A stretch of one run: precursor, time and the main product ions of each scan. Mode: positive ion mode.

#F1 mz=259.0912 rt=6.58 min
98.975;54|102.034;104|104.048;171|120.047;53|129.045;1000|130.043;278|131.060;564|147.056;172|156.056;57|157.063;164|173.112;56|231.079;80|232.089;485|233.092;92

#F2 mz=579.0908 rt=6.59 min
259.093;48|321.019;155|323.025;74|339.031;1000|340.037;108|341.030;302|342.033;43|349.025;501|349.078;47|350.027;84|351.025;197|352.030;52|525.930;41

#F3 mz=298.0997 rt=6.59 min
119.062;810|121.105;936|138.067;873|148.140;810|152.888;889|158.083;825|169.933;905|172.938;905|185.114;810|215.882;1000|235.966;905|239.117;921|256.978;841|269.166;841

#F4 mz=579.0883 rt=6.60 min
152.962;67|170.141;70|181.062;70|215.126;67|255.085;66|310.128;64|321.020;168|323.014;99|339.031;1000|340.031;224|341.029;574|349.027;408|351.019;130|487.015;86

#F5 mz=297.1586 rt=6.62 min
98.975;626|133.097;626|145.123;435|146.081;420|156.891;489|181.063;473|191.068;420|195.024;435|208.077;420|221.116;1000|234.965;886|247.949;428|271.098;527|277.013;496

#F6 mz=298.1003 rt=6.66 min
97.061;822|98.068;483|98.977;593|109.867;449|115.078;873|116.062;508|151.025;508|168.828;492|170.089;449|196.942;492|256.963;1000|271.090;517|273.197;449|289.070;483

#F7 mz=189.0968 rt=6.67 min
57.967;105|105.002;131|108.078;108|119.059;120|120.065;120|131.063;213|132.069;178|145.069;110|153.890;127|159.009;135|159.092;1000|160.093;118|173.105;110|174.080;114

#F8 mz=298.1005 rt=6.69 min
93.032;401|98.975;1000|131.087;416|132.956;628|153.039;438|169.089;423|183.064;387|193.121;401|234.061;379|241.169;379|247.038;467|271.087;525|273.102;379|276.157;379

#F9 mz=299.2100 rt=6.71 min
131.001;444|131.059;451|185.108;504|198.018;414|199.001;737|200.998;496|216.107;451|225.056;429|267.001;691|268.004;677|271.095;1000|272.096;481|281.049;519|283.032;752

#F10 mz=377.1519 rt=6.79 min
105.081;141|215.066;125|245.133;134|260.812;153|265.136;130|281.063;121|297.111;121|317.144;802|318.149;139|323.153;244|335.156;1000|336.160;301|353.167;271|354.158;326

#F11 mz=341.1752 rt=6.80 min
123.084;206|145.074;385|153.085;220|159.098;252|161.074;525|174.910;199|187.088;846|188.093;1000|189.100;199|210.126;199|250.133;199|265.150;227|301.139;213|315.088;287

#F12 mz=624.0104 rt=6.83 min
477.989;76|540.004;131|558.015;50|622.030;1000

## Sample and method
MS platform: impact
Method: injection 10 uL
Material: sea spray aerosol
Extract: aerosol headspace collection
Title: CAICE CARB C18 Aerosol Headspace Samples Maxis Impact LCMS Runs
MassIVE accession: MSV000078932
